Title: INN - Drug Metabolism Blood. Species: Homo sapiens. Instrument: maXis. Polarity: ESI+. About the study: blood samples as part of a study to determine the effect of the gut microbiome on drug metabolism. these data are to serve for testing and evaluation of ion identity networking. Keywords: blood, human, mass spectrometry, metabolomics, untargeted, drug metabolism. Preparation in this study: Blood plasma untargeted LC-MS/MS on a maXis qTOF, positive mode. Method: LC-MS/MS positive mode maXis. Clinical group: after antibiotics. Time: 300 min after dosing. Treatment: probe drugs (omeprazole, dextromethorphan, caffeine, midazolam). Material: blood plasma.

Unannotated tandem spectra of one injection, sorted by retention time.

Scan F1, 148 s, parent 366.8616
M/Z:
361.1957 360.8575 355.8636 354.8471 352.1729 349.6508 347.1481 324.1441 306.1216 296.1562 289.2018 288.2029 280.1862 271.1800 257.1201 200.1921 195.0843 175.1186 173.1304 130.0661 110.0700 86.0955
rel_int:
24 13 10 13 12 15 13 21 13 29 21 100 11 31 11 11 27 55 54 16 51 38

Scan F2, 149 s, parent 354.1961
M/Z:
348.1911 323.1956 322.1851 321.6735 305.1642 299.1656 264.1562 254.1599 237.1366 217.1335 210.1253 195.1148 190.0954 176.1193 175.1203 167.1165 162.1146 157.1036 140.0807 121.0830 120.0813 112.0839
rel_int:
26 5 25 23 10 11 10 25 5 8 49 10 7 10 24 6 16 16 8 17 100 5

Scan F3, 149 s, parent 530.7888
M/Z:
530.7899 522.7604 522.2728 521.8404 521.7818 517.3036 514.2387 501.2760 439.7003 402.2208 326.1516 237.1599 226.1192 217.1349 209.1385 195.1147 185.1305 175.1190 167.1223 157.1353 129.0995 86.0944
rel_int:
100 3 3 3 4 3 3 3 6 4 4 3 3 2 3 4 9 8 3 12 2 4

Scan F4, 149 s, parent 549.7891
M/Z:
549.7919 499.3146 472.3066 462.2601 414.2278 403.1719 380.1180 361.1183 341.1936 339.1363 331.1743 324.1466 307.1250 297.1523 296.1530 175.1175 160.0962 159.0913 138.0683 130.0600 110.0703 83.0601
rel_int:
100 3 3 3 4 3 3 3 3 5 3 16 4 8 10 13 6 9 8 3 12 3

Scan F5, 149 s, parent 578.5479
M/Z:
576.2328 574.2423 574.0455 546.2586 501.3159 477.7500 438.6945 430.2106 421.7105 421.2071 403.7316 387.1954 386.6967 386.1868 371.1571 350.1580 340.1658 300.1533 195.0930 173.1304 157.0970 86.0951
rel_int:
25 92 44 46 56 79 23 54 63 35 25 45 43 37 23 27 32 26 37 89 26 100

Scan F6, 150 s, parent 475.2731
M/Z:
459.2682 437.9111 414.9026 414.2341 413.8997 358.7250 358.2242 357.7234 282.1836 211.1475 185.1296 184.1530 183.1504 175.1188 158.1366 157.1338 86.0950
rel_int:
3 2 5 63 100 3 9 28 2 4 16 2 9 4 2 18 15

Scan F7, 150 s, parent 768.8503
M/Z:
768.8505 760.3473 759.8438 759.4168 758.4141 676.3201 675.8151 646.3345 645.3317 632.8018 632.2159 574.2917 460.1687 446.2575 446.1541 445.2529 428.1459 331.1305 313.1159 274.1051 187.0723 175.1213
rel_int:
100 4 8 8 14 3 5 12 23 3 3 12 5 4 4 15 3 5 5 9 10 3

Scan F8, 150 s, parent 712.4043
M/Z:
712.4045 697.4177 655.8542 653.5326 631.3441 620.3322 611.8286 526.2856 476.2668 460.2681 415.7397 406.7206 393.2041 385.2099 366.1664 357.7225 282.1807 211.1413 186.0770 183.1480 175.1168 112.0917
rel_int:
100 2 1 1 1 2 2 1 1 2 2 1 1 2 2 1 2 2 1 2 2 1

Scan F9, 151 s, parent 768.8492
M/Z:
768.8492 760.8379 760.3476 759.8463 759.4202 758.4169 676.3156 675.8152 646.3334 645.3320 632.2147 575.2977 574.2957 460.1687 446.1542 445.2516 388.2301 331.1272 313.1140 274.1082 187.0706 175.1198
rel_int:
100 2 2 4 3 7 3 4 7 15 3 3 8 4 2 11 2 3 3 4 5 2

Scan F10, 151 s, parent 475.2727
M/Z:
459.2686 429.1977 427.2377 415.2329 414.9059 414.2338 413.9000 358.7270 358.2278 357.7222 349.2082 316.1180 282.1834 211.1429 201.0880 185.1300 184.1515 183.1496 175.1185 173.0936 157.1343 86.0956
rel_int:
9 4 4 3 7 81 100 6 28 56 3 4 6 10 4 27 5 20 12 5 28 29

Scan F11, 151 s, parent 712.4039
M/Z:
712.4041 709.9613 703.8984 676.6451 655.8633 653.5300 620.3322 611.8352 604.3303 497.1554 491.7699 491.2751 443.7923 415.7287 391.2159 357.7160 347.1954 324.0759 292.0990 282.1828 175.1158 173.1234
rel_int:
100 3 3 3 3 3 6 3 3 3 3 3 3 3 4 4 3 3 3 5 5 4

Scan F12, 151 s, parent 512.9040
M/Z:
510.9611 489.5487 460.1843 452.0133 446.6916 446.2324 445.2530 341.1174 331.2107 329.1001 323.1687 256.1464 242.0744 201.0866 194.1456 187.0743 185.1311 156.0826 141.0672 116.0666 115.0889 86.0956
rel_int:
17 13 14 13 21 34 100 15 14 11 35 11 13 22 11 47 11 12 11 11 13 47

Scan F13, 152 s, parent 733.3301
M/Z:
733.3347 731.3742 724.8446 690.2322 646.3354 645.3363 574.2958 561.1744 445.2537 389.1358 359.1132 331.2087 302.0938 284.0894 242.0787 239.1109 203.0694 187.0729 185.0533 182.0822 175.1186 175.0708
rel_int:
100 7 6 7 16 40 13 11 24 12 7 6 7 10 14 12 7 10 15 12 8 8

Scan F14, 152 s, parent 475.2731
M/Z:
459.2707 456.2556 437.9104 414.9117 414.7068 414.2318 413.9019 363.0417 358.2283 357.7221 355.0897 337.1804 312.1254 283.1741 211.1465 200.1456 186.1311 185.1295 183.1501 175.1213 157.1349 86.0940
rel_int:
5 4 6 5 4 57 100 4 26 37 5 3 3 4 7 3 4 34 12 13 17 19

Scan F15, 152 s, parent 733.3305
M/Z:
733.3312 724.8235 724.3094 646.3240 645.3268 633.2888 574.3071 561.1782 445.2590 389.1255 371.1229 361.1340 302.0959 260.0853 242.0773 239.1058 235.1058 203.0668 202.0842 185.0553 182.0824 136.0763
rel_int:
100 6 4 6 25 5 10 4 10 5 4 4 5 5 5 7 9 5 6 8 18 6

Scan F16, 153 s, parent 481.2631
M/Z:
481.2599 474.2756 462.9305 452.9391 424.2902 404.2979 381.0185 371.9848 364.1180 356.9934 351.7158 334.7321 285.1187 269.1651 268.1323 239.1116 209.1145 171.0636 166.0985 141.0706 140.0863 86.0947
rel_int:
100 9 8 18 8 8 8 7 11 8 12 9 10 8 9 9 10 8 13 8 10 9

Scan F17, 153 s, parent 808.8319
M/Z:
808.8312 799.8252 761.2662 760.3478 759.8525 758.4236 666.8165 646.3380 645.3284 575.2930 574.2905 543.1715 445.2527 442.1617 439.2053 428.1407 313.1131 270.1247 256.0911 187.0753 175.1222 173.0914
rel_int:
100 3 3 4 7 6 4 6 11 3 4 4 12 4 3 3 5 3 6 3 2 2

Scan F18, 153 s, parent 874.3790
M/Z:
874.3810 865.3524 856.3574 851.2840 840.9529 820.8704 781.8587 779.3607 740.2880 731.8202 611.2384 601.2328 584.4640 527.2711 498.2012 497.2032 383.1281 382.1661 369.2009 327.1025 274.0943 110.0671
rel_int:
100 7 6 5 5 8 6 5 11 6 6 5 5 8 7 5 5 9 7 5 9 6

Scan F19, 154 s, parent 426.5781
M/Z:
424.2670 415.1962 414.1951 393.8897 387.2732 350.2296 350.1958 300.6989 295.1436 286.1422 285.1357 268.1576 267.1520 262.1497 257.1429 232.0842 226.1588 212.1171 129.1021 120.0802 111.0735 110.0706
rel_int:
11 14 44 20 13 18 10 19 13 16 52 11 40 18 45 11 28 13 11 68 14 100

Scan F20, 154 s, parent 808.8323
M/Z:
808.8312 761.2726 760.3338 759.8382 759.4050 758.4070 750.8427 667.3087 666.8217 647.3273 646.3224 645.3325 644.0071 575.2967 574.2892 541.1373 540.1364 445.2487 442.1558 331.2098 256.0949 175.1243
rel_int:
100 6 7 14 4 14 6 4 7 4 5 20 6 5 17 4 5 12 10 6 7 4

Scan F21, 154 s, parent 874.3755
M/Z:
874.3682 865.3551 858.7733 857.9996 747.2706 740.3063 725.2773 640.1906 566.2252 549.2109 524.8234 520.2658 497.1932 415.2407 382.1745 364.1637 337.1488 292.0735 274.0976 268.1270 247.0534 213.0963
rel_int:
100 13 8 7 9 13 10 8 9 11 8 7 8 7 8 8 24 7 9 17 7 14

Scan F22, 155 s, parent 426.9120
M/Z:
426.9124 424.2661 423.7656 415.1925 414.1931 350.2294 340.0981 295.1469 285.1362 270.8476 268.1580 267.1506 258.1424 257.1403 244.1385 227.1557 227.1110 226.1524 212.1170 121.0813 120.0797 110.0709
rel_int:
100 4 5 8 16 20 3 4 18 3 5 10 4 19 4 5 6 5 5 3 26 22

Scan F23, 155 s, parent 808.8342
M/Z:
808.8370 802.7438 759.8442 743.3262 652.7942 646.3401 645.3328 456.0287 445.2530 445.2197 442.1553 423.1230 388.2245 380.1318 370.8697 315.1219 313.1202 284.0862 256.0998 175.1218 173.1301 132.9867
rel_int:
100 10 23 11 11 12 47 11 32 10 23 10 17 12 10 10 13 10 11 19 13 12

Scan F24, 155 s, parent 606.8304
M/Z:
606.8318 551.2908 550.2878 549.7895 507.0909 437.2281 403.1610 324.1485 316.1282 306.1179 296.1500 252.1550 251.1505 234.1245 223.1542 201.1244 178.1336 175.1181 173.1278 167.0646 166.0609 110.0720
rel_int:
100 3 16 22 3 13 4 11 5 4 4 12 29 9 7 9 5 4 7 3 24 5

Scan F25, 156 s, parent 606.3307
M/Z:
606.3295 589.3132 551.2946 550.7885 550.2998 549.7891 528.2508 438.2292 437.2268 296.1545 288.1306 271.1801 252.1572 251.1503 234.1269 223.1528 201.1228 178.1373 175.1201 173.1307 166.0621 110.0697
rel_int:
100 2 2 3 8 11 2 2 3 2 2 2 3 23 5 11 2 2 6 3 13 3

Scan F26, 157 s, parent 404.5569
M/Z:
402.2905 401.2904 399.2230 398.8894 353.6715 327.1585 324.1477 318.1536 313.1586 289.2104 288.2051 251.1536 234.1261 201.1475 201.1242 175.1200 173.1311 166.0625 159.0866 131.0835 130.0662 86.0955
rel_int:
19 73 16 22 22 22 24 32 21 18 100 82 16 17 21 45 32 50 19 20 22 84

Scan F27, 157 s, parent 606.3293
M/Z:
606.3296 598.2996 588.8482 586.6581 586.3224 550.2848 549.7905 540.6012 516.2650 457.3027 437.2259 389.9652 252.1547 251.1527 234.1242 223.1567 216.1089 175.1183 173.1266 172.0776 168.0665 166.0614
rel_int:
100 6 6 5 4 7 19 4 5 6 5 4 5 36 28 7 5 6 7 4 5 21

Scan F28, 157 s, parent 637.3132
M/Z:
635.3334 635.1765 635.0380 634.8935 634.7493 634.6106 633.3095 633.0529 632.8096 626.7263 605.7885 437.2242 419.2346 404.1999 225.1008 217.0840 186.1264 185.1314 175.1245 157.1315 110.0703 86.0946
rel_int:
29 32 44 77 47 59 37 32 47 29 77 50 36 25 26 31 32 73 40 100 66 38

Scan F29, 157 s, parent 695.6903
M/Z:
695.6865 693.3622 666.8891 660.8295 592.2717 587.2709 561.9691 538.2609 524.2523 469.2747 418.7171 383.1895 373.1408 337.1974 272.1603 266.1524 252.1099 229.1180 201.1237 200.0598 173.1279 139.0991
rel_int:
100 6 8 5 5 5 8 5 6 5 5 9 5 6 20 5 7 6 10 5 19 6

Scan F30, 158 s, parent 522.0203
M/Z:
522.0274 500.2661 487.2822 486.2448 479.6923 471.9856 393.1874 365.1951 337.2012 312.1314 273.1703 252.1104 224.1176 215.1389 202.1284 201.1264 201.0895 195.0928 174.1305 173.1292 173.0935 86.0940
rel_int:
14 10 11 8 9 8 10 9 8 11 12 30 8 9 19 53 20 13 21 100 31 16

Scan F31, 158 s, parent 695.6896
M/Z:
695.6891 629.3058 594.7842 594.3022 565.2721 562.6235 535.4550 514.2874 507.4760 506.2977 440.6795 401.1951 296.9235 279.0695 201.1230 201.0887 197.1300 178.1351 175.1172 173.1280 173.0943 123.0445
rel_int:
100 24 12 11 10 24 12 10 13 11 10 10 10 13 20 27 10 10 17 21 10 10

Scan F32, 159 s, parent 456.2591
M/Z:
450.2579 422.2571 421.2564 409.2462 408.9126 408.2420 364.7186 322.1877 308.1749 237.1399 214.1193 186.1248 169.0984 157.1337 145.0604 141.1022 117.0666 110.0712 99.0547
rel_int:
3 2 8 6 23 100 3 2 3 3 3 2 8 3 14 8 5 3 5

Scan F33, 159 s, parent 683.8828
M/Z:
683.8831 657.3831 612.8542 612.3646 611.8511 576.5807 559.3143 558.3204 541.2843 527.8096 451.7939 426.2349 396.2275 318.1591 313.1493 310.1468 285.1548 242.1129 186.1250 169.0982 141.1023 139.0526
rel_int:
100 12 18 14 33 8 10 19 12 11 11 9 12 8 26 8 9 22 11 12 9 8

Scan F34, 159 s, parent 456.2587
M/Z:
450.2489 421.2572 408.9092 408.2415 396.2300 322.1871 313.1561 308.1717 299.1781 282.1866 237.1352 214.1181 209.1403 186.1246 175.1205 169.0973 157.1323 145.0596 141.1030 117.0655 99.0557 86.0950
rel_int:
5 13 29 100 4 7 3 5 4 5 5 5 3 5 9 18 4 12 9 16 4 4

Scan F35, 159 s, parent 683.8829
M/Z:
683.8834 681.2468 661.3255 612.3611 611.8670 605.8137 591.9626 591.6223 578.9709 563.3380 558.3188 540.2925 508.2566 429.1693 426.2341 398.1996 350.1497 314.1472 313.1497 242.1155 169.1004 155.0780
rel_int:
100 7 8 16 9 8 10 8 6 7 14 6 7 8 12 6 7 12 17 13 7 7

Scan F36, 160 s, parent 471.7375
M/Z:
454.1993 435.1780 420.8858 397.1851 383.6882 350.1467 325.1528 324.1420 306.1208 296.1515 251.1293 246.1921 245.1862 201.1288 195.0862 169.0792 159.0917 133.1046 132.1033 110.0699 87.0999 86.0957
rel_int:
6 9 6 10 6 13 10 30 7 15 10 9 23 6 7 8 7 9 86 6 11 100

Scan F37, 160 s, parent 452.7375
M/Z:
452.7364 443.7317 421.2553 416.2274 409.2374 408.9105 408.2439 397.2396 370.1959 361.1868 350.1804 347.1967 321.6712 282.1815 264.1418 263.1392 254.1676 237.1323 186.1227 169.1007 141.1032 110.0707
rel_int:
13 11 11 6 10 12 52 5 10 6 5 7 8 8 24 100 6 10 6 17 10 9

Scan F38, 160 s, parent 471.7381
M/Z:
456.7071 453.1885 436.1802 435.1779 406.1772 397.6884 397.1814 350.1194 349.6512 332.2234 325.1575 324.1451 316.1322 296.1502 245.1855 201.1298 133.1060 132.1014 130.0665 110.0700 87.0985 86.0955
rel_int:
3 9 3 4 3 7 5 3 9 3 4 15 3 9 18 4 6 67 3 5 11 100

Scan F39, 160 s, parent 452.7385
M/Z:
452.7424 444.2328 443.7373 421.2694 408.2390 371.2029 370.6940 370.2033 361.6978 361.1934 350.1701 321.6669 313.1674 312.6646 299.1620 269.0702 264.1419 263.1413 254.1639 237.1345 195.1127 141.1028
rel_int:
13 4 4 4 14 6 5 12 4 11 7 5 4 5 4 4 5 100 4 11 4 4

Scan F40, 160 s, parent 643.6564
M/Z:
643.6517 638.6367 638.3130 625.3069 582.2723 580.2661 537.2767 514.2875 496.2721 451.2301 401.2143 383.1981 373.2100 357.1785 337.1902 272.1593 201.1242 195.0867 174.1324 173.1285 173.0906 110.0722
rel_int:
35 8 7 12 7 9 8 13 7 8 19 8 6 9 7 21 80 7 19 100 10 12

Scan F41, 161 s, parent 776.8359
M/Z:
776.8370 768.8196 768.3137 767.8347 741.2962 723.2535 686.3604 685.3542 684.3457 643.7630 611.2379 498.1919 497.2008 481.2563 480.2578 382.1695 337.1478 333.1904 246.1602 244.0935 240.1355 175.1164
rel_int:
71 35 20 35 31 17 18 18 75 14 15 16 47 20 71 26 17 100 19 15 31 22

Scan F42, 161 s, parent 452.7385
M/Z:
452.7344 444.7359 444.2346 443.7295 408.2441 400.3562 371.1964 370.6970 370.2008 361.6946 361.1917 350.1734 322.1750 313.1664 312.6659 309.1745 264.1423 263.1403 254.1609 166.0843 157.1019 120.0792
rel_int:
22 3 4 10 13 3 3 11 14 5 12 13 3 6 3 6 28 100 7 6 5 3

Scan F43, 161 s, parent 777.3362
M/Z:
777.3353 768.8196 768.3202 760.8221 759.8173 741.2687 740.2853 722.3774 685.3480 684.3444 647.2306 643.7772 643.2596 594.2093 497.2091 480.2608 334.1914 333.1884 268.1361 246.1544 230.0768 175.1176
rel_int:
35 37 31 11 20 12 18 12 40 34 13 14 16 13 21 77 13 100 19 35 15 20

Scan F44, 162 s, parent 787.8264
M/Z:
787.8265 783.8904 781.1600 745.0385 733.4138 710.5257 686.3476 685.9906 685.8427 646.2773 644.9224 585.5890 514.5603 485.7082 474.7111 471.2702 460.7208 424.2269 366.0976 211.9608 171.0747 120.0786
rel_int:
100 7 6 7 13 9 8 7 10 8 9 6 9 8 21 7 7 7 7 7 6 9

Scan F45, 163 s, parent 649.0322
M/Z:
649.0359 624.8658 622.0345 619.6845 580.5440 574.8416 574.3378 548.1760 475.7861 474.2954 468.2660 452.7646 384.1563 342.1840 299.1604 251.1532 173.1268 171.0350 159.0796 152.1431 131.0822 129.1020
rel_int:
100 12 8 9 13 8 12 9 10 11 11 8 8 9 10 8 9 8 22 12 17 13

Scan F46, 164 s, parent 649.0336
M/Z:
649.0298 645.6675 645.3340 643.3223 637.5178 629.1169 575.0004 574.8475 540.0034 472.8136 371.0346 329.2121 328.7044 289.1725 216.0996 199.1067 181.1306 181.0642 173.1297 147.1138 131.1170 129.1042
rel_int:
100 30 14 15 13 15 17 15 14 14 15 17 27 13 31 22 14 16 18 14 19 24

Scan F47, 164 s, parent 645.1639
M/Z:
645.1607 642.5747 637.3271 576.6168 560.8387 500.7655 457.2398 456.8724 389.2517 377.2342 339.1985 317.6674 276.1773 242.1526 216.0950 201.1281 199.1088 187.1429 173.1318 171.0579 159.0927 105.0666
rel_int:
35 38 61 32 30 40 31 31 42 89 36 34 38 43 100 40 37 31 56 30 55 58

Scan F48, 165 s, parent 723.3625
M/Z:
723.3588 656.0844 655.5742 592.6233 592.2855 591.9548 591.6254 556.2937 540.9307 540.5943 500.2586 464.2143 419.2357 409.2122 395.2244 367.2338 367.1651 349.1925 272.1580 201.1244 173.1307 86.0940
rel_int:
100 32 26 17 25 65 59 12 33 13 16 13 18 12 18 24 16 12 16 28 37 20

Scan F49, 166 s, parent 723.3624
M/Z:
723.3605 687.5752 673.3298 656.0815 655.8338 592.9638 592.2951 591.9542 591.6200 540.2580 419.2371 418.2119 395.2255 367.2395 282.1445 272.1611 225.1208 207.1073 201.1241 173.1303 143.1167 86.0962
rel_int:
83 13 11 17 18 20 19 100 92 46 16 13 22 29 12 21 16 14 49 43 13 19

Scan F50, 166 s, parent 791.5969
M/Z:
791.6014 788.2047 787.7896 780.7321 780.4114 762.7758 727.6014 705.3315 676.7123 580.2507 578.2795 577.7706 577.2780 542.7968 528.2425 527.7362 503.7402 464.2175 397.1793 312.1546 264.1426 263.1393
rel_int:
93 21 16 21 21 14 15 15 14 15 27 29 76 15 47 25 16 25 14 20 27 100

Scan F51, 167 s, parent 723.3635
M/Z:
719.8747 719.3532 626.3344 599.3002 593.2850 592.3215 562.2957 546.3112 546.2740 540.2563 500.7621 461.2591 428.2369 367.2498 312.1692 288.1110 240.1286 201.1236 185.0904 173.1258 172.0748 155.0470
rel_int:
59 74 53 83 77 95 52 56 75 54 53 52 57 66 63 67 67 100 87 80 51 87

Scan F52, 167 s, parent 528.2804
M/Z:
519.2654 463.2385 462.7313 454.2330 453.7305 448.7348 437.2276 406.1968 397.6864 397.1853 332.2163 324.1501 296.1495 252.1541 251.1501 245.1872 234.1253 173.1289 159.0923 132.1023 87.0995 86.0953
rel_int:
5 7 11 9 20 7 10 12 7 21 7 5 6 6 24 22 7 7 5 62 11 100

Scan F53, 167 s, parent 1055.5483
M/Z:
1055.5487 1038.5352 984.4719 984.1237 983.8052 950.4826 924.4506 859.0559 831.5110 812.3658 811.9575 793.3614 707.3093 696.3605 683.3273 533.2141 454.1802 447.0760 438.2303 437.2259 325.1706 251.1533
rel_int:
100 7 8 7 8 7 7 9 7 9 7 7 8 6 7 7 8 9 10 33 8 14

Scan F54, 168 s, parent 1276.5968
M/Z:
1276.5913 1171.5277 1170.5681 1170.5116 1169.5193 1105.5114 1077.5291 1049.4669 1048.9611 1048.4691 1047.9590 927.4592 785.3909 471.1841 458.2640 457.2633 429.2659 344.1812 269.1253 215.1380 187.1430 175.1221
rel_int:
100 7 7 11 22 6 5 6 13 20 11 6 7 13 7 11 5 26 6 8 15 8

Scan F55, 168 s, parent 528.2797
M/Z:
528.2847 519.2692 462.7350 454.2288 453.7293 439.7289 437.2278 406.6852 406.1909 397.1844 333.2372 252.1560 251.1505 245.1857 234.1254 223.1571 173.1291 166.0630 133.1051 132.1017 87.0985 86.0955
rel_int:
9 10 10 8 20 5 11 9 7 14 6 6 21 23 6 10 11 8 9 87 7 100

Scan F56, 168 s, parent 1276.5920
M/Z:
1276.5892 1269.6001 1269.0752 1172.5282 1171.5269 1170.5320 1169.5277 1049.4559 1048.9622 1048.4637 1047.9510 929.4305 927.4372 926.3969 471.1860 457.2611 429.2622 345.1848 344.1826 215.1402 188.1474 187.1464
rel_int:
100 2 3 2 8 7 18 4 10 9 6 3 5 2 9 4 3 3 10 8 3 4

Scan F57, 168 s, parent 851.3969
M/Z:
814.3394 813.3192 786.3880 785.3889 692.8369 692.3332 691.8300 683.2850 635.2950 586.2696 585.7590 585.2628 471.1779 457.2698 345.1926 344.1848 243.1375 215.1392 213.0858 212.1082 187.1437 86.0948
rel_int:
11 11 13 13 11 38 49 16 24 23 68 100 16 12 9 27 10 27 10 13 25 23

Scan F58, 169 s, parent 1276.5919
M/Z:
1276.5897 1272.0312 1271.5696 1269.0992 1171.5206 1170.5781 1170.5083 1169.5193 1105.5028 1048.4790 1047.9575 1011.6700 786.3925 526.3224 471.1757 458.2711 457.2679 344.1848 215.1400 197.1288 187.1426 175.1208
rel_int:
100 5 4 3 3 5 4 17 3 12 12 3 3 3 4 4 6 7 3 3 3 6

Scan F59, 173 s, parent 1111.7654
M/Z:
1111.7657 1103.2527 1101.8879 1050.7506 1046.2527 1033.4503 1029.1486 1019.2895 1000.1046 955.1448 853.3804 849.2832 821.7025 819.1812 714.8661 685.3848 601.2759 522.2641 398.1646 239.0969 216.1023 213.0950
rel_int:
100 19 26 16 17 19 24 16 31 16 16 22 19 19 21 18 16 20 23 16 19 16

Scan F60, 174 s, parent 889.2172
M/Z:
889.2278 886.0200 877.1628 875.2108 874.4549 865.7643 841.0069 837.8915 833.6721 774.8727 772.9075 756.8005 744.7209 725.0025 667.3417 449.7419 409.2119 362.1841 296.1569 213.1082 212.1065 201.1234
rel_int:
62 100 53 49 40 36 64 37 39 41 37 45 38 52 36 42 42 35 37 36 57 39
